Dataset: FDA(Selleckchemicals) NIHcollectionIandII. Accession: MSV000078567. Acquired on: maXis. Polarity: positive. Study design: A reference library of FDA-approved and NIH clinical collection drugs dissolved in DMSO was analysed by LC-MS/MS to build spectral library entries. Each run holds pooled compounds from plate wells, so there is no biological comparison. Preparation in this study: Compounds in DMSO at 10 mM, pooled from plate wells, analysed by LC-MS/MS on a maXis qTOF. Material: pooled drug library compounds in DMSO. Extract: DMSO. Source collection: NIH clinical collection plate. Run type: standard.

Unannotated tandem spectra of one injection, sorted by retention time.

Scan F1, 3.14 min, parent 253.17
weak: [213.64 191.13 185.11 163.10]
medium: [244.66 235.66 213.14]
strong: [244.16 235.16]
very strong: [253.17]

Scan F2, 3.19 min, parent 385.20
weak: [385.06 374.10 345.08 250.20 197.05 164.90 153.14 143.12 87.30]
very strong: [385.20]

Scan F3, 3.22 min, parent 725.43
weak: [605.80 478.89 327.20 299.20 269.19 163.12 161.10]
medium: [651.79 364.22]
very strong: [363.22]

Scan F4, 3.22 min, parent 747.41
weak: [271.51 189.12]
medium: [747.40 651.80 404.22 403.21 386.20 127.80 98.91]
very strong: [385.20]

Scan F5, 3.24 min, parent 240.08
weak: [223.95 196.33 193.09 48.70]
medium: [225.06 224.05 206.10 162.04]
very strong: [240.08 198.04]

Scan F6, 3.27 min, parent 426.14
weak: [424.27 409.39 385.19 288.93 214.07 203.07 165.10 149.04 133.05]
very strong: [426.14]

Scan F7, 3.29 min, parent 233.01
weak: [231.09 203.03 200.03 199.04 198.10 171.02 154.07]
medium: [201.03]
strong: [198.04]
very strong: [233.01]

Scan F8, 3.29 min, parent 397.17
weak: [397.24 395.54 332.18 301.14 300.29 295.06 255.91 254.07 135.08]
very strong: [397.16]

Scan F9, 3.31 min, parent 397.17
weak: [395.32 395.20 381.11 364.81 330.91 322.89 270.27 258.92 253.07]
very strong: [397.17]

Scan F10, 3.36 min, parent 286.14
medium: [284.29 241.08 240.08 225.06 199.04 193.74 172.97 142.43]
strong: [286.14]
very strong: [198.04]

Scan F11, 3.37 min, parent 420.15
weak: [274.03 273.04 271.21 232.00 153.64]
medium: [248.01 246.01 185.13 143.12]
very strong: [420.15]

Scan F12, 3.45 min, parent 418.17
weak: [416.14 415.84 403.58 386.69 363.10 347.86 269.04 98.10]
medium: [246.01]
very strong: [418.17]

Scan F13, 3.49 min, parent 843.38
medium: [783.35 745.29 698.34 685.27 671.27 399.18 318.21 302.18 300.20]
very strong: [843.37]

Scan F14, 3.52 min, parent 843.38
weak: [783.35 671.28 659.23 568.20]
medium: [752.34 747.30 685.28 434.03 271.49]
very strong: [843.38]

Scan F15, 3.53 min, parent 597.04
weak: [458.99 339.03 324.00 323.20 203.07 199.13]
medium: [322.01 299.02]
strong: [323.00]
very strong: [321.00]

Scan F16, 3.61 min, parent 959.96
weak: [943.29 806.78 737.25 660.66 448.14 368.47 250.20 243.16 133.98]
very strong: [959.97]

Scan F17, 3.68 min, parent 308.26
weak: [308.08 295.89 164.15 154.10 100.11 95.08 68.37]
medium: [235.17 163.15]
very strong: [308.26]

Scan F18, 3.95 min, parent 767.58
weak: [376.29 339.27 301.22 215.18 207.14 175.15 135.12]
medium: [375.29 358.28]
very strong: [357.28]

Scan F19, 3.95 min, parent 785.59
weak: [785.59 767.58 750.57 749.57 376.29 247.16 147.11]
medium: [375.29 358.28]
very strong: [357.28]

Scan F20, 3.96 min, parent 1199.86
weak: [776.84 611.92 257.24]
medium: [812.02 809.57 787.51 416.28]
strong: [808.57 807.57]
very strong: [415.28]

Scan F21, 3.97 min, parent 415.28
weak: [413.26 390.01 359.29 358.28 339.27 275.21 181.12]
medium: [302.97]
strong: [357.28]
very strong: [415.28]

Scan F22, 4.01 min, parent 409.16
weak: [359.25 333.19 329.34 273.05 203.00 193.23 171.11 107.97 94.04]
very strong: [409.16]

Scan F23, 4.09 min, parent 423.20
weak: [421.14 415.21 407.69 399.17 380.18 350.67 191.11 163.11]
medium: [407.19]
very strong: [423.20]

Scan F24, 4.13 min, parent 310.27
weak: [310.13 248.91 237.18 166.17 165.16 155.11 153.09 142.33]
medium: [109.10]
very strong: [310.27]

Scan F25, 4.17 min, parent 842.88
medium: [724.38 296.16]
strong: [815.39 814.36 746.31 745.31 600.24 318.20]
very strong: [813.36 432.24]

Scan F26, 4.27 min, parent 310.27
weak: [238.19 237.18 237.10 166.16 155.10 123.12 100.11 47.00]
medium: [165.16]
very strong: [310.27]

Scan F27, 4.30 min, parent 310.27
weak: [308.27 269.48 237.19 175.15 165.16 110.06 107.97]
medium: [155.11 109.10]
very strong: [310.27]

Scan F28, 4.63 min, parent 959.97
weak: [940.96 910.38 816.34 793.33 784.20 767.30 510.63 357.23 301.00]
very strong: [959.96]

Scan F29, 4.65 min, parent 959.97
weak: [957.98 943.98 906.40 891.81 802.78 591.30 497.31 133.99 132.99]
very strong: [959.97]

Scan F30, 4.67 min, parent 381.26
weak: [381.34 325.36 321.90 313.22 307.18 233.87 158.97]
medium: [173.07 171.06]
very strong: [381.26]

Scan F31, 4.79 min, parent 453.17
weak: [449.18 407.78 387.90 383.18 222.11 90.98]
very strong: [453.17]

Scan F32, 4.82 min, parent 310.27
weak: [308.16 272.42 238.19 177.13 173.01 100.11]
medium: [237.19 165.16 155.10]
very strong: [310.27]

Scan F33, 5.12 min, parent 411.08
weak: [409.07 393.07 314.46 242.05 241.04]
medium: [411.08 224.04 201.05]
strong: [183.04]
very strong: [223.04]

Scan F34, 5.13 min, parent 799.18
weak: [633.86 411.00 365.11 224.04 183.05]
medium: [412.09 357.37 201.05]
very strong: [411.08 223.03]

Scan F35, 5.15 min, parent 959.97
weak: [953.29 911.77 861.46 836.34 705.88 635.11 375.07 245.02 135.00]
very strong: [959.96]

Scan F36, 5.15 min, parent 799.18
weak: [539.09 482.06 409.07 347.06 305.50 224.04]
medium: [412.08 183.04]
very strong: [411.08 223.04]

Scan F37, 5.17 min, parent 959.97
weak: [945.76 880.07 868.05 695.06 583.91 577.03 245.02 242.93 194.95]
very strong: [959.96]

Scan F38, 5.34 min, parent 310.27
weak: [310.05 291.22 277.45 236.95 177.86 155.11 101.12 95.09]
medium: [237.18]
very strong: [310.27]

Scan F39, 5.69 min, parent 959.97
weak: [960.06 893.93 883.78 873.00 785.74 639.87 604.33 424.98 158.96]
very strong: [959.96]

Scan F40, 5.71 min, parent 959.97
weak: [959.59 958.01 873.73 844.61 841.79 810.78 703.65 564.55 442.49]
very strong: [959.97]

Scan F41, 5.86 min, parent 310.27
weak: [258.87 241.11 230.87 226.12 192.72 165.17 100.11 58.09]
medium: [237.19]
very strong: [310.27]

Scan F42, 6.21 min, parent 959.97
weak: [958.05 905.28 830.25 786.58 747.18 734.72 279.83 274.00 226.95]
very strong: [959.96]

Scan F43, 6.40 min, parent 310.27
weak: [281.08 261.15 253.87 237.21 203.10 143.95]
medium: [237.18 165.16 155.11]
very strong: [310.27]

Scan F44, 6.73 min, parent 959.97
weak: [960.10 905.38 887.20 870.33 498.78 377.48 243.94 226.95 198.96]
very strong: [959.96]

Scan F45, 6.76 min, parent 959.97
weak: [868.49 789.78 738.11 714.94 328.23 243.94 231.16 226.95 158.97]
very strong: [959.96]

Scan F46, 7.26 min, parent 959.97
weak: [960.08 896.67 845.67 622.78 311.20 235.13 226.95 166.97 90.98]
very strong: [959.96]

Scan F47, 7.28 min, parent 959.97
weak: [881.22 869.72 837.49 601.73 419.18 321.26 270.98 226.95 158.96]
very strong: [959.96]

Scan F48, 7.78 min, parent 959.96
weak: [957.99 881.97 807.86 797.12 782.68 515.18 361.19 332.00 234.90]
very strong: [959.97]

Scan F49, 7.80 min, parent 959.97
weak: [959.77 849.26 848.74 673.80 596.81 572.90 263.06 242.92 226.97]
very strong: [959.96]

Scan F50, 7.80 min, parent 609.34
weak: [544.77 520.73 477.24 472.94 351.85 321.09 263.12 226.95 132.98]
very strong: [609.34]

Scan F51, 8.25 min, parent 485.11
weak: [485.18 482.34 480.96 455.83 450.51 437.68 226.96 224.06 155.07]
very strong: [485.11]

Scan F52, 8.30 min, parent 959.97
weak: [957.98 900.52 865.17 859.19 585.00 576.84 567.76 235.13]
medium: [226.95]
very strong: [959.96]

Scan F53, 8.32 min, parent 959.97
weak: [882.86 870.74 797.89 781.81 550.85 288.92 285.96 226.98]
medium: [226.95]
very strong: [959.96]

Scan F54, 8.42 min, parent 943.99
weak: [944.14 916.38 883.56 761.77 456.83 440.84 270.97]
medium: [226.95 158.96]
very strong: [944.00]

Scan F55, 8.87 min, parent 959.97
weak: [863.08 760.87 665.76 480.34 461.19 430.94 397.91 270.98]
medium: [226.95]
very strong: [959.97]

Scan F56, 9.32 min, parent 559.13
weak: [559.38 526.82 518.32 515.08 406.90 269.96 223.08 161.00 127.64]
very strong: [559.13]

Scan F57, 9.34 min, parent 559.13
weak: [559.52 537.03 466.87 390.86 300.38 276.16 274.92 226.95]
medium: [559.39]
very strong: [559.13]

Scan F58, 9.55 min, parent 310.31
medium: [294.28 193.19 167.15 165.16 153.12 114.09 109.11]
strong: [293.28]
very strong: [310.31 310.27]

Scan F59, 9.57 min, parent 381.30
weak: [381.08 366.26 364.28 361.83 340.31 294.15 220.15 179.01 137.92]
very strong: [381.30]

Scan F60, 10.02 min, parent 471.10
weak: [352.33 288.03 286.03 270.03 174.11 173.12 172.16]
medium: [172.12 116.05]
very strong: [471.10]
